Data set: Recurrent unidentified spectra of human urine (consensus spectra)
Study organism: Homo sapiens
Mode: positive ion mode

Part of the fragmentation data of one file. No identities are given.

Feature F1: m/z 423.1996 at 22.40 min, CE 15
73.0431 2
80.9479 5
110.1431 1
113.8936 2
178.2264 3
188.8672 2
208.8092 2
251.8990 2
256.0898 2
285.9994 2
297.0230 2
358.8001 2
381.1180 2
385.1292 1
400.7941 2
423.1997 100

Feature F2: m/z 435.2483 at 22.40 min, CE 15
163.1328 1
199.0208 1
228.9974 1
230.9935 1
259.1668 2
288.9212 1
435.2475 100

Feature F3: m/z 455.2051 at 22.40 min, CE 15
87.0440 1
129.9544 1
178.2264 2
210.9603 1
251.8994 1
261.1151 1
272.0119 1
279.1257 2
282.9054 1
286.8217 1
288.9240 1
380.2660 1
390.7974 1
391.7957 1
404.8760 1
414.1222 5
432.1326 1
455.2048 100

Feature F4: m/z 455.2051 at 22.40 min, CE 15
90.9766 4
174.2214 2
189.0290 2
205.0316 2
251.8983 3
261.1153 3
279.1261 6
282.9049 2
324.8936 3
372.7881 2
373.0941 2
386.8648 4
390.7995 5
404.8742 3
414.1213 12
432.1333 3
436.7034 2
455.2047 100

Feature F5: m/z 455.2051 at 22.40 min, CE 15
50.9627 2
73.9148 1
80.9479 2
101.9033 2
132.9794 1
142.8816 2
178.2285 4
241.7819 2
261.1151 4
274.3345 2
279.1255 3
280.1720 2
387.0939 1
387.9227 2
416.5000 2
455.2046 100

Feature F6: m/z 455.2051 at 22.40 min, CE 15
157.8712 2
248.8171 2
261.1147 12
262.1222 2
275.0904 2
279.1258 6
414.1203 5
414.1502 1
414.2704 4
452.3681 2
455.2046 100

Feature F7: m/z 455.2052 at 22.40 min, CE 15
144.1865 4
178.2255 23
181.8172 6
186.2322 6
186.9206 6
248.0424 5
261.1151 16
279.1259 14
361.6549 6
381.0437 5
411.0512 6
414.1204 9
414.2678 6
455.2041 100

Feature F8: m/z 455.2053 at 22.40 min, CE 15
72.9406 2
80.0850 4
80.9480 4
261.1151 8
279.1259 6
305.9653 4
324.8936 4
414.1215 6
434.9745 2
436.1047 5
455.2048 100

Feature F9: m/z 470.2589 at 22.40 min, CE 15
429.1959 3
429.2328 13
447.2058 19
447.2419 100
465.2169 4
465.2530 60
470.2592 9

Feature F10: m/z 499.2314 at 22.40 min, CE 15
58.0036 1
133.1735 1
139.9252 2
168.9881 2
199.8502 2
232.9287 2
250.0427 2
266.1531 2
320.9461 2
334.9425 2
339.3668 2
349.1372 1
350.8929 7
381.3848 1
391.6989 2
409.6950 2
460.2984 2
499.2314 100

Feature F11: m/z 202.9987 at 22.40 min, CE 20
133.9647 5
156.9803 5
159.0086 7
161.9871 9
162.0504 8
175.0036 27
177.0050 4
177.0193 26
178.2258 5
179.9937 5
180.0078 5
180.0610 100
185.1322 4
193.0141 13
194.0766 5
198.0034 5
198.0193 20
200.0352 9

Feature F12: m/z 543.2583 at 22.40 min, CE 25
100.0095 2
106.0847 1
116.0738 2
127.0170 1
132.9617 1
167.9892 2
183.2095 1
214.9182 3
232.9283 5
263.1255 1
283.2319 2
484.2319 2
500.3885 2
543.2577 100

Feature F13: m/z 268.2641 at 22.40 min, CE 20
69.0700 3
80.9478 3
83.0856 2
97.1013 2
109.1013 2
176.9386 2
204.9337 4
226.1311 3
226.2528 3
226.8915 2
233.0697 3
240.8605 2
245.0701 2
245.1354 3
250.1437 2
252.9101 2
263.1455 3
268.2639 100

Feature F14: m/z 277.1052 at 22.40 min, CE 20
63.9931 4
80.9479 7
85.0044 3
90.9767 4
194.9670 5
207.0541 4
212.9777 32
213.0317 4
231.1743 6
233.0695 10
235.9940 4
248.9396 4
253.8623 5
253.8821 4
253.8972 4
257.7098 3
259.8553 3
277.1047 100

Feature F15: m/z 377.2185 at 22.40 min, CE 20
68.9515 1
80.9478 2
90.9765 2
109.1400 1
133.0859 1
138.1573 1
195.1232 1
226.9363 1
232.9273 1
240.9104 1
246.9172 1
292.0024 1
335.9964 1
354.0022 2
377.2198 100

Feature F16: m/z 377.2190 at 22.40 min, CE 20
80.9479 3
90.9766 4
107.9670 2
138.9477 1
178.2274 5
188.8485 1
195.1230 2
206.9293 2
228.9976 3
232.9279 3
289.2982 2
293.8469 2
305.0779 2
305.1729 2
335.9925 3
353.9994 3
372.0080 2
377.2199 100

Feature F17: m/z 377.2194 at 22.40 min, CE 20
80.9477 3
82.9449 1
90.9765 3
120.8422 1
133.0855 2
136.0479 2
178.2262 3
195.1225 2
228.9978 2
232.9275 2
238.7345 1
293.8132 1
297.2391 1
335.9928 2
339.7856 2
354.0012 1
359.2192 1
377.2197 100

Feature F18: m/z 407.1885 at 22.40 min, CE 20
88.0386 1
130.0494 1
407.1884 100

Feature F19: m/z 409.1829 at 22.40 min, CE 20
75.0009 2
80.9481 9
82.9447 2
90.9766 4
129.0267 2
130.8451 2
140.1862 2
178.2283 5
220.9347 4
235.1678 2
236.9208 2
248.9011 3
264.2736 2
278.8937 3
323.0959 2
340.8641 3
389.8952 2
409.1831 100

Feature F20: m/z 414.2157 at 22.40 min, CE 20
80.9481 7
133.0857 6
143.8336 4
213.1876 5
226.7850 4
232.9285 7
251.8991 7
277.7493 5
294.2808 5
322.1352 4
331.8452 6
349.8574 5
367.7780 6
373.0970 5
385.0818 5
391.1051 5
399.3381 5
414.2155 100

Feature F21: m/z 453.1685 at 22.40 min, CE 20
80.9477 3
117.8758 1
121.0383 2
178.2272 4
192.1367 2
193.0500 1
198.1171 2
213.1297 2
282.9056 6
313.1635 2
359.8939 2
365.9741 2
367.1367 3
398.0883 3
430.1400 3
448.1485 2
453.1704 100

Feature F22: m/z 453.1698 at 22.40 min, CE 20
109.9285 2
117.9605 2
131.9434 2
178.2145 4
193.8743 2
216.8052 3
232.9285 2
233.8900 2
251.8989 3
269.9108 2
281.0999 2
282.9048 4
324.8924 2
430.1373 3
435.7310 3
439.1487 2
448.1481 4
453.1701 100

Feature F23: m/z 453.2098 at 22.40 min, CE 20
62.0186 2
69.9873 3
70.9775 3
81.0701 2
105.0368 3
113.9685 3
120.0811 2
137.0298 3
225.0780 3
248.9195 3
259.7982 3
317.1982 3
367.2698 2
385.2916 3
391.4143 3
411.7999 3
417.4918 2
453.2105 100

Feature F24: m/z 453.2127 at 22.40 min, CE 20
63.0459 2
127.9776 3
128.0952 3
128.1534 3
136.0125 3
178.2284 9
179.8084 2
190.8458 2
195.8838 3
211.9276 2
267.7547 2
356.3795 2
399.8504 2
422.9083 3
435.1525 3
453.2097 100

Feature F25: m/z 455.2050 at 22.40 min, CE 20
55.9826 1
80.9479 3
94.9891 2
97.9469 2
178.1881 1
198.9556 1
209.2444 1
261.1151 4
382.8304 1
393.2286 2
442.8818 2
455.2045 100

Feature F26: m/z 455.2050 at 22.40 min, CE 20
52.0402 7
65.8876 6
93.8975 4
164.8759 6
178.2258 18
245.1633 6
261.1151 16
279.1256 6
293.2877 6
353.2544 6
414.1208 7
455.2036 100

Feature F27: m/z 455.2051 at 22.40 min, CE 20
60.9668 2
100.1037 1
108.8730 1
136.8597 2
176.9611 2
178.2280 4
195.0679 2
208.0022 2
211.0619 1
261.1143 4
270.2498 2
279.1244 6
327.0514 2
329.1053 2
341.2943 1
353.1990 2
414.1208 3
455.2042 100

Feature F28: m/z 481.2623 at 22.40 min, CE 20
68.0265 4
89.9513 2
90.9767 4
96.9923 4
220.9348 5
262.9228 5
265.8019 4
272.0121 5
282.9052 13
283.9617 4
292.9887 4
301.8754 5
316.3652 4
350.8928 7
373.0234 4
434.8644 9
478.3963 4
481.2624 100

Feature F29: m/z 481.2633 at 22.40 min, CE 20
58.0663 3
95.1069 3
122.1311 3
218.0345 4
220.9335 3
228.1998 3
326.6805 3
349.0311 3
349.0587 3
350.8935 4
387.0142 3
392.3378 3
394.2778 3
434.8301 3
434.8656 6
443.7050 3
470.1842 4
481.2635 100

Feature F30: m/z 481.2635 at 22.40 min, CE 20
227.9810 2
250.7501 2
253.8551 3
266.0250 2
301.8766 3
306.2244 2
314.7324 1
351.9458 2
391.7049 2
434.8691 2
458.1705 2
470.2921 2
481.2628 100

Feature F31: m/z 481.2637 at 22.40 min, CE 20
90.9683 3
95.0398 3
100.9422 2
110.0842 3
111.0457 2
119.9154 3
121.8763 2
127.1690 2
153.9186 3
178.2268 5
205.9890 2
219.0286 3
300.2603 3
301.8753 4
315.3764 3
414.8610 3
481.2635 100

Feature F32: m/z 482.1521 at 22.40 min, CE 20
123.0413 1
237.1090 1
289.2155 1
305.2447 1
441.2978 1
464.1453 2
482.1518 100

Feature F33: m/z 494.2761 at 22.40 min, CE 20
73.0285 5
86.0706 2
207.1019 100
232.9283 3
251.1288 4
311.1869 4
344.8740 2
362.8872 3

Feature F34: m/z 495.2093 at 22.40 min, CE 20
148.9660 3
188.0674 2
263.9222 2
294.9438 2
327.7224 2
328.1636 3
331.0531 3
397.2415 22
413.2139 4
415.2523 33
431.2248 6
433.2641 3
438.2676 3
439.2035 3
449.2351 6
454.1420 2
472.1499 4
495.2080 100

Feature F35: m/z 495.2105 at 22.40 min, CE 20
70.8880 3
165.0224 3
220.9343 3
230.9555 3
345.3835 3
355.3828 3
396.4807 3
397.2417 21
406.1267 3
415.2518 37
431.1392 3
431.2249 7
433.2642 6
449.2369 5
454.1398 3
472.1510 8
472.2504 3
495.2079 100

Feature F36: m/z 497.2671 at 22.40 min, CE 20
80.9478 7
171.1264 7
190.8644 7
224.0074 7
286.7483 6
295.3591 6
321.2385 7
342.0401 7
343.6728 6
397.2438 9
413.1977 18
415.2137 100
433.2242 84
451.2356 53
456.2421 15
469.2451 59
474.2505 35
497.2654 34

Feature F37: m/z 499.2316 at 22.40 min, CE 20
55.9606 1
61.0381 2
80.9481 3
92.9692 2
158.8894 1
220.9344 2
239.9051 2
248.0053 2
292.0479 2
304.3626 1
310.2124 2
350.8927 4
432.4481 2
436.8618 2
464.2079 2
474.8856 1
481.2724 2
499.2311 100

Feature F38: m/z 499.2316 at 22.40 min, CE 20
72.0636 1
73.9659 1
80.9479 2
122.9156 2
160.9955 2
166.2115 1
214.9182 3
232.9284 4
282.9059 3
336.8870 3
350.8927 4
360.2870 2
368.8249 2
399.3232 2
416.6537 2
430.4890 2
499.2312 100

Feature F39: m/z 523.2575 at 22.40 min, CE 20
70.0559 5
92.8731 6
133.0857 7
137.1686 4
259.8583 5
311.2949 5
312.2981 5
326.8741 5
329.2105 6
347.2218 100
386.2919 5
396.6990 5
402.7705 5
427.7905 5
451.7961 5
495.8353 6
508.0284 5
523.2545 11

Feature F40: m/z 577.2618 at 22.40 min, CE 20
89.0596 7
133.0856 5
138.0964 3
177.1120 4
211.8363 3
259.2795 3
268.2440 3
313.7706 3
355.0692 5
495.2086 100
495.2511 4
513.2195 72
531.2287 8
536.1624 13
536.2339 8
554.1716 3

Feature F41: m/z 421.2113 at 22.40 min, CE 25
101.0987 2
118.8569 3
147.8608 2
158.0430 2
261.9569 3
306.8986 3
341.2655 3
376.2604 26
390.8311 3
398.1817 3
403.2155 3
421.2100 100

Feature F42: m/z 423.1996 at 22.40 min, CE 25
52.0218 1
139.9970 1
163.9414 1
179.8971 1
259.7594 1
283.7018 1
295.9101 1
305.6795 1
307.7228 1
359.9060 1
382.1715 3
400.1810 13
412.4851 1
423.2001 100

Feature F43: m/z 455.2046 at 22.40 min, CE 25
55.0076 1
62.9035 1
80.9481 1
86.9683 1
111.9525 1
126.0556 2
142.0491 1
178.2269 3
193.0524 3
209.0476 2
211.0628 2
251.8989 1
261.1151 7
279.1255 6
379.6731 1
423.1820 1
455.2046 100

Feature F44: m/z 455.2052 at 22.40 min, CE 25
90.9768 1
211.0639 1
214.9186 1
224.0660 1
228.8424 1
232.9287 2
251.8990 2
261.1147 2
269.9097 1
279.1252 1
300.1017 1
338.7945 1
339.0740 1
373.0936 2
391.1040 1
408.2078 1
414.1223 1
455.2048 100

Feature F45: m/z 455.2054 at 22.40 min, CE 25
193.0525 2
195.0684 2
209.0476 2
211.0632 3
232.9287 3
251.8992 6
261.1153 4
268.9126 1
269.9096 4
279.1269 4
279.2307 2
329.1056 2
336.8885 2
355.0834 3
373.0959 5
414.1221 4
444.5009 1
455.2051 100

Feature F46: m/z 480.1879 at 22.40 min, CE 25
203.0708 50
221.0816 3
304.1551 100
379.1035 4
480.1875 12

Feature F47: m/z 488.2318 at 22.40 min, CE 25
80.9480 8
90.9438 3
106.0580 4
162.9062 5
210.0415 5
221.1067 5
238.1080 5
385.2031 7
397.6705 4
401.1665 7
419.1786 8
429.1912 7
447.2049 100
447.2425 6
465.2172 23
470.2210 8
488.2312 10

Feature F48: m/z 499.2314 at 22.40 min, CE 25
80.9480 1
84.0034 1
90.9768 1
111.1187 1
112.0532 1
212.7666 1
214.9183 1
232.9278 1
282.9049 1
336.8875 1
357.0914 1
464.9120 1
499.2314 100

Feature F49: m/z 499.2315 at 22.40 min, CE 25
76.9355 2
80.9480 4
113.9053 2
170.0184 2
177.1236 2
214.9179 3
220.9353 2
232.9289 5
249.9368 2
250.9396 3
302.0864 3
318.8771 3
386.4279 2
404.8660 3
404.8977 2
411.6755 2
473.1724 2
499.2313 100

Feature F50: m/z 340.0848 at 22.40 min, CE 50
55.0538 19
67.0537 10
69.0692 12
70.0645 11
72.0803 15
81.0693 9
98.0596 15
105.0694 10
115.0538 21
123.0436 48
133.0644 25
137.0829 10
138.0909 14
143.0486 15
147.0437 24
161.0593 35
171.0437 22
189.0543 100

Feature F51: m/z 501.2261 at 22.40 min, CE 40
80.9477 5
142.9386 100
228.9974 4
303.0481 2
433.2318 3

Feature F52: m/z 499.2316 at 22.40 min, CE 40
88.0956 3
90.9770 5
155.1334 3
211.0611 5
214.9184 6
224.9400 7
232.9286 15
234.9688 4
238.9654 5
293.1375 6
355.0411 5
373.9362 4
384.0255 5
499.2312 100

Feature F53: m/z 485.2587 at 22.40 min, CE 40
52.9655 2
77.0417 3
80.9479 5
90.9771 3
101.9156 3
122.1470 3
160.1118 3
178.2304 4
206.9286 3
224.9917 3
232.9276 4
330.2672 4
417.7435 4
439.8424 4
467.2483 5
485.2582 100

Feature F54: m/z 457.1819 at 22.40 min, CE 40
62.9816 5
80.9480 10
82.9449 3
104.9921 5
116.9923 5
138.0160 2
144.0161 5
180.8473 2
207.0541 6
221.0030 6
228.9972 3
263.0212 2
281.1489 100
309.0183 4
316.2079 2
433.8410 2

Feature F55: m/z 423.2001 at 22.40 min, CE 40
65.9289 3
70.0849 3
80.9479 5
81.0882 3
84.9598 7
90.9769 4
115.8425 2
172.8869 3
195.1078 2
214.9175 4
232.9282 6
241.9146 3
423.1996 100

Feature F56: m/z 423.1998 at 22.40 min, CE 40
73.1054 2
77.0380 2
80.9480 3
82.9452 2
208.8586 2
209.0243 2
277.0670 1
384.8821 2
388.3842 2
423.1998 100

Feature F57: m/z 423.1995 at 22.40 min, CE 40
64.8945 1
80.9478 3
81.0131 1
84.9597 3
152.8543 2
160.1544 2
162.9435 2
178.2148 4
203.9449 3
215.8542 3
251.8980 3
255.9948 1
286.0989 3
320.7222 2
321.7901 2
369.3728 2
382.2035 2
423.1994 100

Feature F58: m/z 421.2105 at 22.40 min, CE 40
69.0700 5
80.9480 5
84.9598 6
121.8403 4
159.9050 4
176.9654 4
207.9414 4
232.9288 5
249.7929 4
270.7244 4
293.1862 9
302.1864 6
306.1505 5
376.2598 100
399.9410 4
403.2177 4
417.7028 5
421.2104 8

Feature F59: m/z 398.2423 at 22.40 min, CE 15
398.2422 100

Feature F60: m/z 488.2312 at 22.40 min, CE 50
209.0469 12
217.0526 16
219.0680 29
271.0992 21
283.0631 10
283.0991 12
285.0784 32
297.1148 54
299.0941 17
299.1305 40
327.1249 35
345.1362 18
373.1674 100
383.1891 13
387.1828 30
401.1982 19
429.2321 18
447.2416 13

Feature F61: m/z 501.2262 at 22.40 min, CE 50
73.9661 2
80.9479 7
82.9450 4
105.8664 3
123.1283 4
142.9387 100
148.0254 4
178.2255 6
229.9970 5
360.1100 3
432.3205 4
433.2332 7
457.9439 3

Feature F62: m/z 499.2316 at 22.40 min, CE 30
80.9480 3
90.9767 3
100.9780 1
161.0368 2
176.8885 1
178.2280 3
182.0846 1
232.9287 2
247.9553 2
250.9389 3
293.1344 2
300.9176 2
389.9831 1
497.3317 1
499.2313 100

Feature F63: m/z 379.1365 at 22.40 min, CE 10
378.1962 1
378.2321 2
378.2674 1
379.1364 100
379.1704 1
379.2101 5
379.2454 9
379.2820 1

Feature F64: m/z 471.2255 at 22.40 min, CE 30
80.9480 25
228.9969 2
377.0785 2
384.1858 3
402.1971 3
413.2669 12
430.2345 7
435.2481 100
447.2429 3
448.2024 6
448.2454 18
466.2556 11
471.2283 5

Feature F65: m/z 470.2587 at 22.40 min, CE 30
80.9479 8
122.1392 3
143.0471 4
226.0397 13
227.1958 4
229.9062 2
254.9129 4
271.7468 4
314.9889 4
346.8725 4
365.6819 4
429.2310 46
447.2058 8
447.2423 100
465.2531 50
470.2585 7

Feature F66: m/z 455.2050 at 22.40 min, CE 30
74.0375 3
76.0085 3
80.9479 4
140.8566 3
193.0526 4
206.9288 5
214.9177 6
226.7526 3
232.9288 5
251.8990 9
261.1149 4
269.9099 4
274.9138 3
327.0893 4
373.0948 5
374.1819 3
403.4762 3
455.2047 100

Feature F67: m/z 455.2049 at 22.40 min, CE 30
60.0448 2
72.0689 1
74.9363 1
80.9478 8
89.8858 1
91.1127 3
120.0337 1
125.0692 1
180.9019 2
249.0197 2
251.8992 5
381.3338 2
436.5164 3
455.2047 100

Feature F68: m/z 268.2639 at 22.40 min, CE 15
80.9480 1
204.9336 1
268.2639 100

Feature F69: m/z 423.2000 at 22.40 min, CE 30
65.0926 1
75.9284 1
151.8615 1
156.0941 1
156.9247 1
178.2254 2
182.0730 1
204.8613 1
261.7311 1
272.0697 1
313.2381 1
341.8977 1
358.1587 2
382.1711 3
400.1817 13
423.2002 100

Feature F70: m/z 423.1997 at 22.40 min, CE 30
56.9880 2
61.9288 3
72.0041 3
80.9477 5
109.8894 3
138.1484 2
143.9415 3
150.0779 2
152.0646 3
178.2265 10
195.8167 3
214.9180 4
215.8058 2
232.9281 4
251.8989 3
260.8192 3
353.7226 3
423.1996 100

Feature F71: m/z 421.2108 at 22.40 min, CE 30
54.9779 2
92.1153 2
95.0858 2
214.9187 4
236.9562 4
248.9014 8
360.9668 3
361.2385 4
363.0825 4
375.1857 4
376.2602 68
421.2099 100

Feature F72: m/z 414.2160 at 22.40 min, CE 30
73.0468 6
80.9479 7
95.9728 6
162.9652 6
178.0321 13
179.8444 5
240.9101 6
285.9348 6
327.0901 6
330.8249 5
360.8742 5
373.0277 96
374.0329 5
378.0620 5
391.0382 65
391.1425 7
392.0414 7
414.2157 100

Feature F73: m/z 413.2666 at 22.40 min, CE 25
413.2664 100

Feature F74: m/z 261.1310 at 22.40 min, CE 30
237.9084 1
261.1310 100
